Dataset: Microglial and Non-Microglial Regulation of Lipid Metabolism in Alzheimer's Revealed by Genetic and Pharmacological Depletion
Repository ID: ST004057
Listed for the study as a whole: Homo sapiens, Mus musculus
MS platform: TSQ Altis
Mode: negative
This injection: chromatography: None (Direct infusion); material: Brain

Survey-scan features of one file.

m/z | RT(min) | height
656.4 | 0.53 | 2.4e4
980.9 | 0.53 | 1.8e4
781.2 | 0.55 | 3.2e4
898.9 | 0.55 | 2.6e4
787.6 | 0.56 | 9.0e4
908.9 | 0.56 | 6.1e4
965.3 | 0.56 | 5.8e4
893.4 | 0.56 | 5.8e4
734.5 | 0.56 | 5.8e4
913.7 | 0.56 | 5.4e4
995.0 | 0.56 | 5.0e4
952.2 | 0.56 | 4.6e4
985.5 | 0.56 | 4.5e4
690.3 | 0.56 | 4.2e4
994.4 | 0.56 | 4.1e4
983.8 | 0.56 | 3.9e4
655.7 | 0.56 | 3.5e4
997.3 | 0.56 | 3.3e4
761.4 | 0.57 | 1.1e5
695.0 | 0.57 | 9.8e4
714.1 | 0.57 | 8.1e4
758.1 | 0.57 | 7.8e4
987.1 | 0.57 | 7.8e4
602.2 | 0.57 | 7.3e4
785.7 | 0.57 | 7.0e4
648.7 | 0.57 | 7.0e4
874.1 | 0.57 | 6.9e4
732.3 | 0.57 | 6.8e4
907.3 | 0.57 | 6.8e4
737.2 | 0.57 | 6.7e4
635.7 | 0.57 | 6.4e4
826.9 | 0.57 | 6.3e4
869.6 | 0.57 | 6.0e4
677.6 | 0.57 | 5.9e4
613.9 | 0.57 | 5.9e4
645.0 | 0.57 | 5.8e4
670.4 | 0.57 | 5.3e4
669.3 | 0.57 | 4.9e4
991.9 | 0.57 | 4.6e4
977.3 | 0.57 | 4.5e4
974.1 | 0.57 | 4.4e4
606.2 | 0.57 | 4.3e4
963.5 | 0.57 | 4.0e4
759.8 | 0.57 | 3.2e4
620.9 | 0.57 | 2.9e4
658.4 | 0.59 | 1.0e5
689.6 | 0.59 | 7.2e4
609.2 | 0.59 | 7.1e4
660.3 | 0.59 | 6.6e4
634.7 | 0.59 | 6.0e4
631.1 | 0.59 | 6.0e4
970.5 | 0.59 | 5.8e4
971.3 | 0.59 | 5.7e4
638.5 | 0.59 | 5.6e4
901.0 | 0.59 | 5.6e4
662.0 | 0.59 | 5.5e4
930.7 | 0.59 | 5.3e4
819.2 | 0.59 | 5.2e4
649.8 | 0.59 | 5.1e4
639.3 | 0.59 | 5.1e4
826.1 | 0.59 | 5.1e4
941.3 | 0.59 | 4.6e4
607.4 | 0.59 | 4.2e4
668.7 | 0.59 | 4.2e4
843.1 | 0.59 | 3.7e4
625.9 | 0.59 | 3.5e4
754.0 | 0.60 | 8.2e4
805.0 | 0.60 | 7.9e4
857.7 | 0.60 | 7.5e4
715.5 | 0.60 | 7.1e4
872.8 | 0.60 | 7.1e4
740.8 | 0.60 | 6.6e4
735.8 | 0.60 | 6.6e4
628.9 | 0.60 | 6.5e4
913.3 | 0.60 | 6.4e4
934.3 | 0.60 | 6.3e4
650.7 | 0.60 | 6.2e4
756.1 | 0.60 | 6.0e4
937.4 | 0.60 | 5.9e4
915.8 | 0.60 | 5.7e4
619.2 | 0.60 | 5.6e4
618.6 | 0.60 | 5.4e4
654.1 | 0.60 | 4.6e4
698.1 | 0.60 | 4.5e4
606.6 | 0.60 | 4.4e4
959.4 | 0.60 | 4.4e4
956.5 | 0.60 | 3.9e4
608.2 | 0.60 | 3.9e4
941.9 | 0.60 | 3.7e4
955.7 | 0.60 | 3.6e4
749.6 | 0.61 | 7.9e4
784.7 | 0.61 | 7.7e4
953.0 | 0.61 | 6.3e4
912.1 | 0.61 | 6.2e4
642.2 | 0.61 | 5.8e4
655.2 | 0.61 | 5.7e4
616.4 | 0.61 | 5.6e4
783.8 | 0.61 | 5.6e4
614.7 | 0.61 | 4.5e4
622.3 | 0.61 | 4.3e4
620.0 | 0.61 | 3.9e4
936.8 | 0.61 | 3.4e4
997.9 | 0.61 | 2.6e4
680.6 | 0.63 | 9.2e4
737.6 | 0.63 | 8.7e4
721.8 | 0.63 | 7.3e4
826.6 | 0.63 | 7.1e4
695.9 | 0.63 | 6.9e4
736.3 | 0.63 | 5.7e4
643.3 | 0.63 | 5.7e4
621.4 | 0.63 | 5.6e4
705.6 | 0.63 | 5.0e4
670.0 | 0.63 | 4.8e4
961.4 | 0.63 | 4.8e4
614.4 | 0.63 | 3.3e4
985.1 | 0.63 | 3.2e4
751.4 | 0.64 | 1.7e5
859.4 | 0.64 | 9.0e4
718.3 | 0.64 | 8.2e4
630.9 | 0.64 | 8.0e4
829.9 | 0.64 | 6.7e4
983.1 | 0.64 | 6.5e4
649.2 | 0.64 | 6.5e4
698.5 | 0.64 | 6.5e4
613.5 | 0.64 | 5.0e4
624.8 | 0.64 | 4.8e4
988.3 | 0.64 | 4.6e4
974.4 | 0.64 | 4.2e4
732.7 | 0.65 | 8.3e4
674.8 | 0.65 | 7.9e4
782.3 | 0.65 | 7.6e4
652.5 | 0.65 | 6.6e4
623.2 | 0.65 | 6.3e4
707.5 | 0.65 | 6.0e4
630.3 | 0.65 | 5.9e4
928.6 | 0.65 | 5.3e4
677.3 | 0.65 | 5.2e4
930.2 | 0.65 | 5.2e4
957.0 | 0.65 | 5.2e4
997.4 | 0.65 | 5.1e4
856.0 | 0.65 | 5.1e4
933.2 | 0.65 | 5.0e4
947.1 | 0.65 | 4.6e4
657.5 | 0.67 | 8.7e4
759.4 | 0.67 | 8.6e4
832.0 | 0.67 | 7.8e4
825.5 | 0.67 | 7.6e4
854.1 | 0.67 | 6.9e4
699.1 | 0.67 | 6.2e4
852.1 | 0.67 | 5.6e4
668.0 | 0.67 | 5.5e4
943.2 | 0.67 | 5.2e4
704.8 | 0.67 | 5.0e4
646.3 | 0.67 | 4.6e4
991.3 | 0.67 | 4.2e4
716.3 | 0.68 | 8.9e4
876.2 | 0.68 | 8.8e4
711.1 | 0.68 | 8.5e4
684.0 | 0.68 | 8.0e4
662.6 | 0.68 | 6.8e4
639.7 | 0.68 | 6.0e4
974.9 | 0.68 | 5.9e4
730.9 | 0.68 | 5.6e4
648.3 | 0.68 | 5.5e4
804.2 | 0.68 | 5.5e4
626.3 | 0.68 | 5.5e4
993.3 | 0.68 | 5.1e4
603.8 | 0.68 | 5.1e4
945.0 | 0.68 | 4.5e4
870.5 | 0.69 | 8.3e4
831.2 | 0.69 | 7.5e4
753.3 | 0.69 | 7.4e4
663.6 | 0.69 | 7.1e4
880.6 | 0.69 | 6.9e4
706.9 | 0.69 | 6.7e4
705.3 | 0.69 | 6.6e4
629.6 | 0.69 | 6.3e4
671.6 | 0.69 | 6.0e4
652.0 | 0.69 | 5.7e4
697.5 | 0.69 | 5.3e4
647.5 | 0.69 | 5.0e4
945.9 | 0.69 | 4.4e4
611.9 | 0.69 | 4.2e4
869.3 | 0.69 | 3.9e4
990.6 | 0.69 | 3.3e4
681.4 | 0.71 | 8.4e4
799.0 | 0.71 | 7.8e4
719.0 | 0.71 | 7.4e4
676.0 | 0.71 | 5.6e4
873.4 | 0.71 | 5.5e4
925.1 | 0.71 | 5.0e4
938.1 | 0.71 | 3.9e4
981.8 | 0.71 | 3.9e4
964.2 | 0.71 | 3.2e4
772.8 | 0.72 | 1.4e5
713.0 | 0.72 | 9.1e4
761.0 | 0.72 | 8.5e4
695.2 | 0.72 | 7.1e4
782.0 | 0.72 | 6.9e4
872.0 | 0.72 | 4.6e4
